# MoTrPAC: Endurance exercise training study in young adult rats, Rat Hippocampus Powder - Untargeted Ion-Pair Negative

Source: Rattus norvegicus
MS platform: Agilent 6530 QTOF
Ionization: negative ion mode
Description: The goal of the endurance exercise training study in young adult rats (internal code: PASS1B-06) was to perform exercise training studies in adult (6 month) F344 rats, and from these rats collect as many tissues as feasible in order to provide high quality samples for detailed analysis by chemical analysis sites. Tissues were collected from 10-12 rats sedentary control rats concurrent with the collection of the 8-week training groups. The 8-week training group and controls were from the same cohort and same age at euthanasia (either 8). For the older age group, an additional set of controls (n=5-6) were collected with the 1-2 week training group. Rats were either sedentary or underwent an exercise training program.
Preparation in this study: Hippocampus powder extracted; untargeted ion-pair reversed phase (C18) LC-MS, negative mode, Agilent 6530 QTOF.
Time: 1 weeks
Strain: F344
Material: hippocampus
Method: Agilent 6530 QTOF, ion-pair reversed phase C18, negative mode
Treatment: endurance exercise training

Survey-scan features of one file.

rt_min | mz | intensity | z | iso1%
15.25 | 1101.708 | 1.4e3 | - | -
15.25 | 903.182 | 1.3e3 | - | -
15.25 | 631.334 | 1.1e3 | - | -
15.27 | 389.309 | 4.0e3 | - | -
15.27 | 687.384 | 3.9e3 | 1 | 52
15.27 | 481.330 | 3.0e3 | - | -
15.27 | 707.210 | 2.6e3 | - | -
15.27 | 670.392 | 2.6e3 | 1 | 55
15.27 | 610.316 | 2.2e3 | 1 | 44
15.27 | 506.326 | 1.9e3 | - | -
15.27 | 720.406 | 1.7e3 | - | -
15.27 | 652.384 | 1.7e3 | - | -
15.27 | 566.501 | 1.2e3 | - | -
15.27 | 460.282 | 1.2e3 | - | -
15.27 | 543.372 | 1.1e3 | - | -
15.29 | 973.628 | 4.8e3 | - | -
15.29 | 613.287 | 3.4e3 | 1 | 32
15.29 | 633.353 | 3.3e3 | 1 | 47
15.29 | 534.282 | 3.0e3 | - | -
15.29 | 684.409 | 2.9e3 | 1 | 41
15.29 | 575.373 | 1.8e3 | - | -
15.29 | 1026.320 | 1.2e3 | - | -
15.29 | 1059.608 | 1.2e3 | - | -
15.29 | 698.273 | 1.1e3 | - | -
15.29 | 526.459 | 1.1e3 | - | -
15.30 | 1075.693 | 4.3e3 | 1 | 72
15.30 | 630.377 | 3.3e3 | - | -
15.30 | 1023.644 | 2.9e3 | 1 | 70
15.30 | 528.474 | 2.3e3 | 1 | 42
15.30 | 803.329 | 2.0e3 | 1 | 34
15.30 | 1019.650 | 2.0e3 | 1 | 54
15.30 | 622.233 | 1.9e3 | - | -
15.30 | 619.261 | 1.2e3 | - | -
15.30 | 1160.673 | 1.2e3 | 1 | 86
15.30 | 748.551 | 1.2e3 | - | -
15.30 | 1041.633 | 1.2e3 | 1 | 62
15.32 | 724.302 | 4.7e3 | 1 | 37
15.32 | 605.479 | 3.2e3 | 1 | 33
15.32 | 950.387 | 3.0e3 | 1 | 52
15.32 | 1032.591 | 2.9e3 | 1 | 46
15.32 | 472.233 | 2.2e3 | - | -
15.32 | 970.134 | 2.1e3 | 1 | 35
15.32 | 1108.618 | 1.3e3 | - | -
15.32 | 800.357 | 1.3e3 | - | -
15.32 | 888.307 | 1.0e3 | - | -
15.34 | 227.202 | 4.4e3 | 1 | 17
15.34 | 1134.655 | 3.6e3 | 1 | 62
15.34 | 143.992 | 3.5e3 | - | -
15.34 | 809.279 | 3.2e3 | 1 | 32
15.34 | 1131.682 | 2.3e3 | 1 | 83
15.34 | 806.305 | 2.2e3 | - | -
15.34 | 309.206 | 1.7e3 | - | -
15.34 | 820.516 | 1.6e3 | 1 | 57
15.34 | 982.672 | 1.6e3 | - | -
15.34 | 664.378 | 1.4e3 | - | -
15.34 | 807.505 | 1.4e3 | - | -
15.34 | 568.338 | 1.3e3 | - | -
15.34 | 141.017 | 1.2e3 | - | -
15.34 | 394.182 | 1.2e3 | - | -
15.34 | 891.282 | 1.1e3 | - | -
15.35 | 718.353 | 4.0e3 | 1 | 37
15.35 | 540.335 | 2.9e3 | 1 | 44
15.35 | 1045.666 | 2.7e3 | 1 | 67
15.35 | 484.364 | 2.4e3 | - | -
15.35 | 569.342 | 2.0e3 | - | -
15.35 | 894.257 | 1.5e3 | - | -
15.35 | 806.501 | 1.4e3 | - | -
15.35 | 351.221 | 1.1e3 | - | -
15.35 | 491.323 | 1.1e3 | - | -
15.35 | 484.279 | 1.0e3 | - | -
15.37 | 485.280 | 2.3e3 | - | -
15.37 | 1067.647 | 2.0e3 | 1 | 79
15.37 | 321.211 | 2.0e3 | - | -
15.37 | 1052.336 | 1.7e3 | 1 | 67
15.37 | 624.318 | 1.5e3 | - | -
15.37 | 742.273 | 1.4e3 | - | -
15.37 | 469.029 | 1.1e3 | - | -
15.37 | 608.355 | 1.1e3 | - | -
15.37 | 594.343 | 1.1e3 | - | -
15.37 | 405.222 | 1.1e3 | - | -
15.37 | 668.628 | 1.0e3 | - | -
15.39 | 572.317 | 4.3e3 | 1 | 43
15.39 | 974.629 | 2.6e3 | 1 | 71
15.39 | 1152.625 | 1.7e3 | 1 | 80
15.39 | 1143.580 | 1.7e3 | 1 | 46
15.39 | 822.611 | 1.5e3 | - | -
15.39 | 562.313 | 1.4e3 | - | -
15.39 | 713.399 | 1.3e3 | 1 | 63
15.39 | 699.385 | 1.3e3 | - | -
15.39 | 390.001 | 1.1e3 | - | -
15.40 | 421.237 | 3.6e3 | - | -
15.40 | 733.227 | 2.6e3 | - | -
15.40 | 1058.604 | 2.2e3 | - | -
15.40 | 728.646 | 1.1e3 | - | -
15.42 | 648.249 | 3.8e3 | 1 | 31
15.42 | 560.300 | 3.6e3 | 1 | 36
15.42 | 999.642 | 2.7e3 | 1 | 73
15.42 | 667.353 | 1.8e3 | - | -
15.42 | 818.203 | 1.8e3 | - | -
15.42 | 1165.653 | 1.6e3 | - | -
15.42 | 903.180 | 1.6e3 | - | -
15.42 | 1071.680 | 1.4e3 | - | -
15.42 | 988.159 | 1.3e3 | - | -
15.42 | 827.250 | 1.2e3 | - | -
15.44 | 747.342 | 2.0e3 | - | -
15.44 | 774.565 | 2.0e3 | - | -
15.44 | 1084.620 | 1.8e3 | - | -
15.44 | 395.249 | 1.5e3 | - | -
15.44 | 435.252 | 1.4e3 | - | -
15.44 | 1169.598 | 1.3e3 | - | -
15.44 | 1101.710 | 1.3e3 | - | -
15.44 | 683.386 | 1.2e3 | - | -
15.44 | 835.295 | 1.1e3 | - | -
15.44 | 690.398 | 1.0e3 | - | -
15.44 | 498.247 | 1.0e3 | - | -
15.45 | 1178.179 | 3.9e3 | 1 | 33
15.45 | 1189.660 | 3.5e3 | 1 | 68
15.45 | 729.384 | 2.6e3 | - | -
15.45 | 750.318 | 2.0e3 | 1 | 46
15.45 | 556.310 | 1.8e3 | - | -
15.47 | 1093.201 | 4.4e3 | 1 | 40
15.47 | 933.557 | 1.9e3 | 1 | 53
15.47 | 930.581 | 1.4e3 | - | -
15.49 | 655.472 | 4.2e3 | 1 | 40
15.49 | 494.214 | 3.6e3 | - | -
15.49 | 491.239 | 3.3e3 | - | -
15.49 | 497.188 | 2.6e3 | - | -
15.49 | 821.435 | 2.1e3 | 1 | 45
15.49 | 509.145 | 1.8e3 | - | -
15.49 | 573.242 | 1.2e3 | - | -
15.49 | 457.401 | 1.2e3 | - | -
15.49 | 762.434 | 1.1e3 | - | -
15.50 | 335.221 | 2.5e3 | - | -
15.50 | 603.439 | 2.5e3 | - | -
15.50 | 420.198 | 2.0e3 | - | -
15.50 | 576.218 | 1.4e3 | - | -
15.50 | 963.520 | 1.3e3 | 1 | 75
15.50 | 775.566 | 1.3e3 | - | -
15.50 | 336.225 | 1.2e3 | - | -
15.52 | 681.322 | 3.5e3 | 1 | 33
15.52 | 939.230 | 3.4e3 | 1 | 49
15.52 | 984.152 | 2.8e3 | 1 | 30
15.52 | 338.195 | 2.6e3 | - | -
15.52 | 1109.187 | 2.4e3 | - | -
15.52 | 681.371 | 2.2e3 | 1 | 59
15.52 | 1194.162 | 1.5e3 | - | -
15.52 | 678.398 | 1.4e3 | - | -
15.52 | 930.502 | 1.2e3 | - | -
15.52 | 444.308 | 1.1e3 | - | -
15.52 | 805.628 | 1.1e3 | - | -
15.52 | 417.229 | 1.1e3 | - | -
15.54 | 854.253 | 4.6e3 | 1 | 30
15.54 | 1024.207 | 3.1e3 | 1 | 31
15.54 | 725.323 | 2.0e3 | - | -
15.54 | 537.320 | 1.7e3 | - | -
15.54 | 483.300 | 1.7e3 | - | -
15.55 | 521.261 | 4.6e3 | - | -
15.55 | 606.238 | 2.7e3 | - | -
15.55 | 579.440 | 2.4e3 | - | -
15.55 | 608.320 | 1.9e3 | - | -
15.55 | 946.149 | 1.8e3 | - | -
15.55 | 861.171 | 1.7e3 | - | -
15.55 | 738.430 | 1.5e3 | - | -
15.55 | 1116.105 | 1.4e3 | - | -
15.55 | 1031.124 | 1.3e3 | - | -
15.55 | 481.124 | 1.1e3 | - | -
15.57 | 552.217 | 4.4e3 | 1 | 39
15.57 | 691.216 | 2.6e3 | - | -
15.57 | 776.193 | 2.4e3 | - | -
15.57 | 925.542 | 1.8e3 | - | -
15.57 | 643.237 | 1.8e3 | - | -
15.57 | 640.168 | 1.7e3 | - | -
15.57 | 518.286 | 1.4e3 | - | -
15.57 | 726.390 | 1.3e3 | - | -
15.57 | 728.388 | 1.0e3 | - | -
15.59 | 485.144 | 4.4e3 | 1 | 20
15.59 | 555.191 | 3.8e3 | 1 | 33
15.59 | 796.436 | 3.7e3 | - | -
15.59 | 549.242 | 3.6e3 | 1 | 40
15.59 | 558.167 | 3.6e3 | - | -
15.59 | 558.262 | 3.4e3 | - | -
15.59 | 799.411 | 3.1e3 | 1 | 69
15.59 | 1040.656 | 2.7e3 | 1 | 57
15.59 | 909.557 | 2.0e3 | - | -
15.59 | 881.416 | 1.9e3 | - | -
15.59 | 793.461 | 1.8e3 | - | -
15.59 | 1037.680 | 1.7e3 | 1 | 91
15.59 | 762.505 | 1.5e3 | - | -
15.59 | 643.145 | 1.5e3 | - | -
15.59 | 971.172 | 1.4e3 | - | -
15.59 | 971.867 | 1.4e3 | - | -
15.59 | 884.390 | 1.3e3 | - | -
15.59 | 707.388 | 1.0e3 | - | -
15.59 | 708.393 | 1.0e3 | - | -
15.60 | 470.260 | 4.4e3 | 1 | 36
15.60 | 631.258 | 3.4e3 | - | -
15.60 | 494.301 | 2.7e3 | - | -
15.60 | 637.194 | 2.2e3 | - | -
15.60 | 541.327 | 2.1e3 | - | -
15.60 | 883.545 | 1.4e3 | - | -
